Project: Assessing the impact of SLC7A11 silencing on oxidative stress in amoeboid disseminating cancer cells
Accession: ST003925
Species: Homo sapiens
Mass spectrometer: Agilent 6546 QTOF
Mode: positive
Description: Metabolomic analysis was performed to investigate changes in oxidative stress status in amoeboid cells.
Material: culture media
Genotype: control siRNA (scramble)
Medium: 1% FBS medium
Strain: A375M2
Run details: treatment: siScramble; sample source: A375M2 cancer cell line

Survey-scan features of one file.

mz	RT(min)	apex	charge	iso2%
214.916	8.61	1.0e5	-	-
118.919	8.61	6.0e4	-	-
184.074	8.61	5.7e4	-	-
242.031	8.69	3.8e5	1	2
124.990	8.69	1.4e5	1	-
226.054	8.69	1.3e5	1	14
393.971	8.69	7.1e4	1	4
112.038	8.69	6.0e4	-	-
180.062	8.71	3.0e6	1	1
371.989	8.71	2.2e5	1	3
196.026	8.71	1.6e5	1	-
177.053	8.71	7.3e4	2	-
408.167	8.73	5.3e5	-	-
305.154	8.73	7.5e4	1	-
126.054	8.76	2.0e6	1	1
113.022	8.76	1.1e6	1	1
188.069	8.78	5.2e6	1	1
205.095	8.78	8.5e5	1	1
143.072	8.78	6.9e5	-	-
159.090	8.78	6.6e5	1	1
117.056	8.78	4.5e5	-	-
142.064	8.78	3.7e5	-	-
158.080	8.78	2.3e5	-	-
400.114	8.78	1.1e5	1	5
160.074	8.78	8.4e4	1	-
227.077	8.78	6.9e4	1	-
146.059	8.79	1.8e6	1	1
118.064	8.79	1.2e6	1	1
144.079	8.79	1.2e6	1	5
132.079	8.79	7.3e5	1	1
170.058	8.79	4.3e5	1	1
115.053	8.79	4.3e5	1	-
130.064	8.79	3.0e5	1	1
117.068	8.79	1.0e5	-	-
116.048	8.79	5.7e4	-	-
406.169	8.84	2.0e5	1	-
197.127	8.93	1.2e7	1	1
243.132	8.93	4.8e5	1	2
287.095	8.93	3.6e5	1	2
169.132	8.93	1.0e5	1	-
155.116	8.93	9.8e4	1	-
457.041	8.93	8.9e4	1	4
143.080	8.93	8.3e4	-	-
523.203	8.93	7.1e4	1	-
215.137	8.93	6.9e4	1	-
281.078	8.93	5.8e4	1	-
124.074	8.93	4.6e4	1	-
265.113	8.94	2.1e5	1	3
349.180	9.03	9.7e4	1	-
118.919	9.03	7.0e4	-	-
214.916	9.04	1.3e5	-	-
196.906	9.04	9.9e4	-	-
212.087	9.06	9.5e4	1	-
249.155	9.06	8.5e4	1	-
127.038	9.06	6.4e4	1	-
158.959	9.06	5.3e4	-	-
126.054	9.14	1.9e6	1	1
166.046	9.14	4.4e5	1	2
325.068	9.14	3.8e5	1	2
188.028	9.14	2.9e5	1	1
138.021	9.14	2.1e5	1	-
221.111	9.14	1.4e5	1	16
309.090	9.14	1.3e5	1	18
357.973	9.14	1.0e5	1	3
182.011	9.14	7.8e4	1	-
237.089	9.14	7.6e4	1	-
379.954	9.14	5.7e4	1	-
144.064	9.16	6.9e4	-	-
488.130	9.21	5.4e4	1	5
261.121	9.23	2.1e6	1	2
307.126	9.23	9.6e5	1	3
135.067	9.23	6.5e5	1	1
329.108	9.23	2.4e5	1	3
165.053	9.23	2.0e5	1	2
123.043	9.23	1.4e5	1	-
107.048	9.23	1.3e5	-	-
119.048	9.23	6.6e4	1	7
134.059	9.23	6.5e4	-	-
521.035	9.23	5.0e4	1	5
416.113	9.24	7.9e4	1	-
311.155	9.24	4.7e4	1	-
393.206	9.29	1.1e5	1	4
643.191	9.33	6.9e4	1	9
118.919	9.36	5.3e4	-	-
621.210	9.38	1.9e5	1	9
377.142	9.39	2.3e5	1	4
246.168	9.41	1.9e5	1	-
399.124	9.41	1.3e5	1	4
329.108	9.43	1.7e6	1	3
432.144	9.43	5.4e4	1	-
307.126	9.44	4.0e5	1	3
107.048	9.44	1.1e5	-	-
123.043	9.44	7.8e4	1	-
134.059	9.44	5.7e4	-	-
261.121	9.46	1.8e6	1	2
135.067	9.46	5.1e5	1	-
165.053	9.46	1.0e5	-	-
372.119	9.46	4.9e4	-	-
197.127	9.51	5.8e6	1	1
265.113	9.51	3.3e5	1	2
243.132	9.51	1.1e5	1	-
437.232	9.51	5.7e4	1	-
181.095	9.56	1.1e6	1	1
229.098	9.56	6.0e5	1	5
275.103	9.56	1.5e5	1	6
133.030	9.56	7.2e4	1	5
1681.540	9.58	5.6e4	1	51
1121.364	9.59	1.0e6	1	22
307.097	9.59	6.6e5	1	5
373.107	9.59	2.1e5	1	7
562.220	9.59	1.9e5	-	-
158.025	9.59	1.6e5	1	5
267.077	9.59	1.3e5	1	7
255.095	9.59	8.6e4	1	-
212.035	9.59	7.0e4	1	-
563.233	9.59	6.1e4	-	-
419.112	9.59	5.4e4	1	6
1120.362	9.59	5.4e4	-	-
561.186	9.61	1.2e7	1	9
483.150	9.61	6.9e5	1	7
201.067	9.61	4.0e5	1	5
560.184	9.61	3.5e5	-	-
290.071	9.61	1.4e5	1	7
455.155	9.61	1.3e5	1	7
209.090	9.61	8.5e4	1	-
558.181	9.61	4.7e4	1	-
1143.345	9.63	6.1e5	1	23
562.315	9.63	9.9e4	-	-
582.166	9.64	1.6e5	-	-
1159.310	9.64	6.3e4	1	29
583.168	9.66	6.1e6	1	8
599.138	9.66	2.6e5	1	16
584.219	9.66	6.4e4	-	-
775.094	9.68	6.0e4	-	-
300.069	9.68	5.2e4	2	-
594.361	9.69	1.2e5	2	-
281.093	9.69	6.3e4	1	11
297.085	9.69	5.4e4	1	-
303.074	9.71	1.4e5	1	7
251.100	9.71	1.3e5	1	-
501.160	9.71	1.1e5	1	-
413.247	9.71	9.6e4	1	-
724.218	9.71	8.9e4	1	16
481.257	9.71	6.7e4	1	-
523.142	9.71	5.9e4	1	9
146.025	9.71	5.8e4	-	-
225.097	9.71	5.6e4	-	-
100.020	9.71	5.3e4	-	-
432.144	9.73	2.1e5	1	7
246.167	9.73	1.2e5	1	-
326.114	9.73	7.4e4	-	-
543.175	9.74	1.6e5	1	9
299.064	9.76	9.6e4	-	-
335.103	9.78	5.9e4	1	7
664.193	9.84	2.4e5	1	-
385.241	9.84	1.1e5	1	-
525.283	9.89	5.7e4	1	-
281.093	9.91	5.3e4	1	-
146.026	9.91	5.0e4	-	-
561.186	9.93	2.9e6	1	8
432.144	9.93	2.2e5	1	-
326.114	9.93	8.5e4	1	-
251.100	9.93	6.6e4	1	-
503.188	9.98	5.6e4	1	8
481.207	9.99	3.1e5	1	7
319.067	9.99	9.9e4	1	19
385.241	9.99	8.8e4	1	-
181.095	10.01	1.7e6	1	1
229.098	10.01	9.5e5	1	5
297.085	10.01	9.1e5	1	6
275.103	10.01	1.6e5	1	6
133.030	10.01	6.9e4	-	-
160.041	10.03	1.6e5	1	-
335.103	10.03	1.3e5	-	-
490.119	10.03	1.1e5	1	13
665.181	10.03	7.6e4	1	17
114.036	10.03	5.7e4	1	-
824.215	10.04	3.3e5	1	21
846.196	10.04	8.7e4	1	23
569.309	10.04	5.2e4	1	-
475.321	10.08	6.8e4	1	-
211.142	10.09	1.5e7	1	1
143.080	10.09	1.4e6	1	1
257.147	10.09	1.2e6	1	2
126.054	10.09	6.0e5	1	-
155.080	10.09	4.5e5	1	-
301.111	10.09	4.4e5	1	2
279.129	10.09	2.4e5	1	-
101.070	10.09	1.9e5	1	-
115.085	10.09	1.4e5	1	-
551.234	10.09	1.1e5	1	7
229.152	10.09	1.0e5	1	-
471.056	10.09	1.0e5	1	4
112.111	10.09	7.4e4	1	-
183.147	10.09	7.0e4	1	-
295.094	10.09	5.9e4	-	-
113.070	10.09	5.5e4	-	-
158.116	10.09	5.2e4	1	-
169.132	10.09	4.7e4	-	-
318.139	10.11	9.3e4	1	-
764.191	10.18	5.5e5	1	20
160.041	10.18	2.5e5	1	5
335.103	10.18	2.3e5	1	6
430.095	10.18	2.2e5	1	12
786.172	10.18	1.3e5	1	21
605.157	10.18	1.0e5	1	15
301.053	10.18	8.2e4	-	-
114.036	10.18	7.8e4	1	-
390.155	10.19	5.5e4	1	-
613.335	10.19	5.0e4	1	-
211.142	10.24	1.4e7	1	1
169.095	10.24	1.9e6	1	1
257.147	10.24	1.2e6	1	2
155.080	10.24	1.2e6	1	1
126.054	10.24	1.1e6	1	1
301.111	10.24	2.2e5	1	2
279.129	10.24	2.0e5	1	4
127.085	10.24	1.4e5	1	-
113.070	10.24	1.3e5	1	-
229.152	10.24	1.1e5	1	-
471.056	10.24	8.6e4	1	-
551.234	10.24	6.5e4	1	-
112.111	10.24	6.5e4	1	-
295.093	10.24	5.7e4	1	-
158.116	10.24	5.3e4	1	-
368.118	10.29	8.3e4	1	-
481.207	10.31	7.6e4	1	10
196.906	10.33	1.0e5	-	-
346.136	10.33	7.4e4	1	-
657.360	10.33	5.6e4	1	8
130.064	10.33	5.2e4	1	-
475.321	10.34	3.1e5	1	4
214.916	10.34	1.2e5	1	-
118.919	10.34	6.6e4	-	-
588.404	10.39	5.7e4	1	-
318.139	10.46	4.7e4	1	-
120.054	10.48	8.8e4	1	-
175.032	10.53	6.2e4	1	-
158.959	10.58	4.7e4	-	-
337.139	10.63	3.9e5	1	6
816.229	10.63	6.3e4	1	-
816.028	10.63	6.3e4	1	-
816.429	10.63	6.2e4	-	-
1020.034	10.63	5.4e4	1	-
239.074	10.63	5.1e4	1	-
269.116	10.64	8.2e4	1	-
325.080	10.64	7.4e4	1	9
248.141	10.64	6.0e4	1	-
372.119	10.66	1.0e6	1	6
326.114	10.66	3.5e5	1	7
416.082	10.66	5.0e4	1	-
230.046	10.68	1.3e5	1	5
348.113	10.68	5.4e4	1	-
301.111	10.69	1.1e5	1	-
279.129	10.71	1.0e6	1	2
471.056	10.71	4.9e4	1	-
211.142	10.73	1.1e7	1	1
169.095	10.73	1.5e6	1	1
355.060	10.73	9.6e5	1	6
155.080	10.73	8.7e5	1	1
126.054	10.73	8.2e5	1	-
257.147	10.73	7.1e5	1	2
127.085	10.73	1.0e5	1	-
113.070	10.73	9.0e4	1	-
273.088	10.73	6.4e4	-	-
318.140	10.73	6.1e4	1	-
394.101	10.81	1.2e6	1	6
686.231	10.81	7.4e4	1	-
515.164	10.83	5.7e4	1	-
126.053	10.91	1.5e5	-	-
257.147	10.91	1.3e5	-	-
101.070	10.91	5.2e4	-	-
211.142	10.93	4.4e6	1	1
143.080	10.93	3.6e5	1	-
279.128	10.93	2.0e5	1	-
155.080	10.93	1.4e5	1	-
372.118	10.96	1.9e5	1	-
394.100	10.98	1.9e5	1	8
326.113	10.98	1.3e5	1	6
554.100	10.98	4.7e4	1	-
515.164	10.99	7.4e4	1	-
454.124	11.03	1.3e5	1	8
686.229	11.03	6.8e4	1	12
355.059	11.04	1.7e5	1	7
432.142	11.11	2.2e5	1	7
331.105	11.24	1.8e6	1	5
128.051	11.24	6.2e5	1	5
253.128	11.24	4.0e5	1	2
114.035	11.24	1.3e5	1	6
136.074	11.24	1.3e5	1	-
347.077	11.24	7.4e4	1	13
191.082	11.24	5.8e4	1	-
275.135	11.24	4.8e4	1	-
309.123	11.26	4.2e6	1	5
174.056	11.26	9.9e5	1	5
353.112	11.26	8.3e5	1	6
160.040	11.26	4.8e5	1	5
335.102	11.26	4.0e5	1	6
177.100	11.26	3.6e5	1	-
375.094	11.26	3.6e5	1	6
639.220	11.26	2.8e5	1	16
263.118	11.26	2.7e5	1	5
683.209	11.26	1.4e5	1	17
217.061	11.26	1.3e5	1	5
100.038	11.26	1.0e5	1	20
727.198	11.26	7.9e4	1	19
164.050	11.26	6.0e4	1	-
113.028	11.26	5.7e4	-	-
617.238	11.26	5.1e4	1	15
189.067	11.26	5.0e4	-	-
116.069	11.26	4.7e4	1	-
188.068	11.31	1.2e5	-	-
284.135	11.31	6.3e4	1	-
330.140	11.31	5.2e4	-	-
284.135	11.53	5.7e4	1	-
245.125	11.54	7.3e5	1	2
119.071	11.54	1.7e5	1	-
188.068	11.54	6.1e4	1	-
118.063	11.54	6.0e4	-	-
291.130	11.54	4.8e4	1	-
126.053	12.01	5.4e4	-	-
104.048	12.01	4.9e4	-	-
245.125	12.03	3.2e6	1	2
119.071	12.03	8.4e5	1	-
313.111	12.03	3.8e5	1	3
118.063	12.03	2.2e5	-	-
291.129	12.03	1.6e5	1	-
103.052	12.03	5.8e4	-	-
130.063	12.03	5.8e4	-	-
641.188	12.48	1.6e5	1	16
641.188	12.83	1.5e5	1	14
663.169	12.83	5.7e4	1	17
385.140	12.85	5.2e4	1	-
1222.178	12.88	6.1e4	1	-
1222.034	12.88	4.9e4	1	-
1069.658	12.88	4.8e4	-	-
1222.322	12.90	5.8e4	-	-
1069.531	12.90	5.2e4	-	-
1222.463	12.90	5.0e4	-	-
247.070	12.93	1.2e5	1	6
581.164	12.95	1.2e6	1	13
603.146	12.95	4.1e5	1	14
335.100	12.95	1.2e5	1	8
160.040	12.95	7.0e4	1	-
422.131	12.96	1.6e5	1	8
328.157	13.46	8.3e4	1	-
357.082	13.55	1.8e6	1	5
691.176	13.55	5.5e5	1	16
160.040	13.55	3.1e5	1	5
176.067	13.55	2.4e5	1	-
198.049	13.55	2.2e5	1	-
182.021	13.55	1.4e5	1	6
114.035	13.55	1.0e5	1	5
313.093	13.55	6.7e4	1	-
329.087	13.55	6.6e4	1	-
285.098	13.55	5.3e4	1	-
189.066	13.55	4.7e4	-	-
335.100	13.56	5.5e4	1	-
398.126	13.66	8.7e4	1	-
687.204	14.13	8.8e4	1	21
648.219	14.46	5.0e5	1	9
608.226	14.46	9.1e4	1	9
664.192	14.46	5.9e4	1	16
626.236	14.46	5.3e4	1	9
321.143	14.48	8.9e5	1	5
523.172	14.58	1.0e5	1	7
406.197	14.66	6.8e4	1	-
257.132	14.85	5.6e4	1	-
355.363	14.88	2.6e5	1	4
523.173	14.95	7.9e5	1	5
539.146	14.95	6.4e4	1	13
339.369	15.05	8.9e5	1	3
322.342	15.05	1.5e5	1	4
523.173	15.18	1.2e5	1	-
649.222	15.36	6.9e4	-	-
616.169	15.50	9.8e4	1	10
664.193	15.61	1.3e5	1	15
648.220	15.63	1.2e6	1	8
431.090	15.66	5.9e4	1	8
648.220	16.05	2.5e5	1	8
225.146	16.08	5.0e4	1	-
773.267	16.28	1.6e5	1	12
311.143	16.61	5.9e4	1	4
270.313	16.61	5.6e4	1	-
287.083	16.68	5.4e4	1	11
333.164	16.85	2.3e5	1	3
367.205	16.86	5.9e4	1	5
339.334	16.91	1.4e5	1	5
304.297	17.08	2.1e6	1	3
212.235	17.08	1.2e5	1	-
437.189	17.25	2.1e5	1	5
453.163	17.25	1.7e5	1	12
323.144	17.45	6.3e5	1	2
257.112	17.65	1.3e5	1	2
298.344	17.68	1.3e5	1	4
554.382	17.80	4.8e4	-	-
919.472	18.05	6.9e4	1	19
453.206	18.08	1.2e5	1	6
435.195	18.10	8.0e4	1	6
332.329	18.18	1.8e6	1	4
